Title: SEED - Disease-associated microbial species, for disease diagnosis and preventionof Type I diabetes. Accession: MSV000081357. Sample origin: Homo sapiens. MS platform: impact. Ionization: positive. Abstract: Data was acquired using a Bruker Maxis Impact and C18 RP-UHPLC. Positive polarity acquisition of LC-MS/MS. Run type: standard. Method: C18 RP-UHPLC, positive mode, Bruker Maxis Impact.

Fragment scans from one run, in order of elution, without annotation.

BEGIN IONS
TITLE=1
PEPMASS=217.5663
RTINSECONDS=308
70.9808 11
98.9834 9
116.9970 7
135.0064 5
156.0816 6
180.9862 6
184.1127 100
185.1163 13
196.1124 5
197.1176 5
198.9986 10
200.9884 4
212.1089 76
END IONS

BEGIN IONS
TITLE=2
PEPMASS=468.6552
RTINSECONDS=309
268.0976 23
269.0988 3
319.0992 29
320.1024 3
328.1032 100
329.1055 9
346.0993 2
374.0934 5
388.1069 4
468.6529 3
END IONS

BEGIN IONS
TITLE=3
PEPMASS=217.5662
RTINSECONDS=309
70.9784 8
88.9899 7
98.9849 7
105.0343 6
107.0037 4
116.9996 6
135.0081 4
156.0824 6
168.0826 3
174.9832 3
179.0032 4
184.1120 100
185.1136 6
196.1108 4
197.0133 4
198.9983 8
200.9905 5
212.1082 68
213.1103 11
END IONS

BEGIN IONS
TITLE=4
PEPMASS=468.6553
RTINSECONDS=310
268.0973 29
269.0998 4
319.0999 28
320.1027 5
322.1063 8
328.1032 100
329.1073 7
374.0920 8
388.1040 6
389.1215 2
468.6568 4
END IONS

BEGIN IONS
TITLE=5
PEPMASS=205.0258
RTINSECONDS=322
84.9593 100
98.9859 45
102.9699 19
116.9971 23
120.9821 5
135.0074 24
144.9922 24
153.0194 13
156.9737 4
163.0038 18
174.9836 6
181.0154 8
END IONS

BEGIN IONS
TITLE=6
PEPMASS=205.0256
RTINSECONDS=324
84.9594 100
98.9864 36
102.9702 19
116.9969 29
120.9822 6
135.0076 15
144.9922 15
153.0173 9
156.9738 3
163.0042 16
181.0130 12
END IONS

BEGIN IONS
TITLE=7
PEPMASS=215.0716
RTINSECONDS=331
56.9621 2
84.9573 4
98.9856 6
103.0066 8
116.9973 4
121.0191 4
128.0637 5
135.0093 5
139.0285 2
139.0553 2
154.0646 2
156.0825 8
158.9273 3
183.1003 2
184.1125 100
185.1156 12
196.1142 5
212.1081 85
213.1131 11
END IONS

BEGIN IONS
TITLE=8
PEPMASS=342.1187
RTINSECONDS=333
105.0315 5
212.1073 9
213.1182 5
214.9122 4
252.9107 6
268.0441 4
268.0984 100
269.1034 15
286.1058 10
298.0711 6
314.0873 14
316.0887 24
319.0948 12
328.1003 23
333.1108 8
334.0965 33
338.0954 5
339.1298 6
340.1368 9
342.1187 26
END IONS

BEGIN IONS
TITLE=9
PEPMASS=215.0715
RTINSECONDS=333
84.9947 3
98.9858 5
103.0055 6
116.9966 4
121.0167 6
135.0077 3
154.0645 2
156.0824 6
162.0914 7
168.0793 2
174.0029 2
184.1131 100
185.1183 8
190.0513 4
196.1149 5
212.1082 78
213.1115 9
END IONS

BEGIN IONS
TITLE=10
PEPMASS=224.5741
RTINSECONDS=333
56.9681 4
84.9592 4
98.9858 21
103.0050 5
116.9959 10
121.0186 6
128.0646 4
135.0098 14
139.0284 4
156.0817 6
174.9872 11
176.9802 13
184.1131 100
184.9708 9
185.1132 7
196.1164 5
212.1074 91
213.1102 15
END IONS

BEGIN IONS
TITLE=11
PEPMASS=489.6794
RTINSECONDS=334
268.0982 37
269.1011 7
286.1105 3
298.0772 2
305.0836 6
314.0874 25
315.0911 2
316.0858 7
319.0990 14
328.1032 52
329.1060 5
333.1144 36
334.0992 9
335.1056 2
342.1189 100
343.1212 10
360.0762 3
370.0976 2
378.0844 3
388.1075 9
389.1143 2
489.6787 7
END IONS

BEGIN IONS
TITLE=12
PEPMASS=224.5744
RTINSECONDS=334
84.9961 5
98.9859 24
103.0046 5
116.9970 25
121.0172 9
135.0086 15
149.0237 4
153.0192 8
156.0799 6
156.9747 8
174.9845 10
176.9813 11
184.1140 99
184.9692 6
185.1155 7
194.9883 7
196.1138 8
200.9448 5
212.1080 100
213.1140 8
END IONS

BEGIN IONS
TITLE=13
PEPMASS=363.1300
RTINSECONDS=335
184.1133 3
212.1073 5
242.1166 2
268.0979 100
269.1013 22
270.1020 4
280.0664 3
286.1083 10
298.0760 8
305.0831 4
314.0884 29
316.0873 22
317.0872 4
319.0985 10
328.1031 35
329.1068 2
333.1126 11
334.0971 37
335.1016 7
342.1190 36
343.1210 3
360.0766 5
END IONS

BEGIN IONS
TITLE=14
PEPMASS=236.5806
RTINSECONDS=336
98.9871 42
103.0088 12
116.9981 40
135.0107 26
156.0832 12
163.0021 14
184.1117 46
212.1072 100
234.9505 12
END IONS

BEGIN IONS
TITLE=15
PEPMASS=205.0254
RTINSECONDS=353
84.9593 100
98.9865 43
102.9711 16
116.9985 25
120.9814 7
135.0062 16
144.9932 27
153.0217 4
163.0028 15
181.0135 10
END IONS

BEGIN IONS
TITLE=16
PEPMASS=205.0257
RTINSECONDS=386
84.9596 100
98.9862 32
102.9706 18
116.9960 23
120.9820 5
135.0082 17
144.9926 19
153.0187 5
163.0033 27
181.0135 15
END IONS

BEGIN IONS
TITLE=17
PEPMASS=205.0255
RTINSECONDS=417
56.9655 4
84.9595 100
98.9864 53
102.9693 18
116.9974 26
120.9818 4
135.0068 17
144.9928 14
163.0053 27
181.0143 12
END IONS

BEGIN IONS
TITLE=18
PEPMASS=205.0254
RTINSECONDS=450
84.9593 100
98.9866 35
101.9843 5
102.9706 23
116.9969 31
120.9798 5
135.0077 36
144.9933 33
153.0186 18
163.0022 19
181.0135 6
END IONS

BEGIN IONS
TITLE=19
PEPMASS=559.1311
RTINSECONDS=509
90.9757 4
240.9162 6
308.9114 4
332.8860 4
400.8403 6
559.1334 100
END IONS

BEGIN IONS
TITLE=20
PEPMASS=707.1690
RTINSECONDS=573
90.9761 7
226.9533 7
458.8402 7
550.7715 5
644.0090 39
645.0117 10
707.1703 100
END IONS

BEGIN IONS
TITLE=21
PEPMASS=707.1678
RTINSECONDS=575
90.9756 5
226.9494 5
390.8541 6
644.0124 51
645.0129 17
707.1679 100
END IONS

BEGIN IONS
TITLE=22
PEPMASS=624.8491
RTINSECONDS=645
80.9483 10
90.9759 14
129.9874 4
135.0034 5
149.0210 3
158.9658 27
216.9238 46
218.9201 14
226.9193 4
226.9519 60
284.9068 5
284.9954 3
331.9562 3
352.9015 5
393.9709 3
475.9928 3
477.9893 6
540.0068 7
558.0198 4
622.0307 100
622.4292 6
623.0276 18
END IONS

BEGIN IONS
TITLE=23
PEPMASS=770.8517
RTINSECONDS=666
90.9757 7
120.9860 3
129.9888 2
158.9644 19
226.9045 2
226.9525 100
227.9529 5
265.9645 5
294.9405 7
352.8963 2
362.9280 23
430.9153 14
END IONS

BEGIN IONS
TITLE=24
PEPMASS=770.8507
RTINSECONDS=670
90.9757 5
158.9644 19
216.9241 3
226.9522 100
227.9554 4
228.9544 3
256.9600 2
265.9630 5
294.9403 7
304.9726 2
362.9265 23
430.9157 12
566.8911 2
END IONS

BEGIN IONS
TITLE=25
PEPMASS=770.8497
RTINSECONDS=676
90.9773 5
158.9648 18
226.9524 100
227.9563 3
256.9621 3
265.9654 7
294.9402 8
362.9276 19
363.9279 3
430.9133 12
431.9210 2
END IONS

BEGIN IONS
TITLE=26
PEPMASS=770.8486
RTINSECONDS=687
90.9763 4
158.9637 15
226.9516 100
256.9665 2
265.9666 4
294.9421 7
362.9258 27
363.9314 4
430.9131 12
END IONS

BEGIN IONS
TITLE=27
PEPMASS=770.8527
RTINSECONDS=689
90.9759 4
129.9888 2
158.9647 14
226.9521 100
227.9550 6
256.9627 2
294.9410 6
362.9262 23
363.9298 3
430.9141 16
498.9008 2
END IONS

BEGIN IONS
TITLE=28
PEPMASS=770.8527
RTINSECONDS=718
90.9761 4
120.9867 3
158.9659 18
226.9524 100
227.9536 4
228.9572 2
256.9638 2
265.9627 4
294.9411 9
362.9267 24
363.9305 3
430.9135 13
END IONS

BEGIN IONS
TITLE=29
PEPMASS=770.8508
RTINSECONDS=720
90.9764 8
158.9647 18
226.9527 100
227.9575 3
265.9628 3
294.9393 10
362.9268 24
430.9170 10
498.8971 4
END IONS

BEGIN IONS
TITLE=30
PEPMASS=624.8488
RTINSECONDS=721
90.9775 20
120.9903 3
129.9881 6
149.0194 8
158.9653 38
216.9252 53
218.9223 16
226.9527 78
227.9563 3
265.9614 7
284.9925 5
352.8990 16
354.8959 4
362.9268 4
413.9811 5
420.8816 4
475.9951 4
478.0015 4
540.0039 10
558.0200 4
622.0269 100
623.0309 18
END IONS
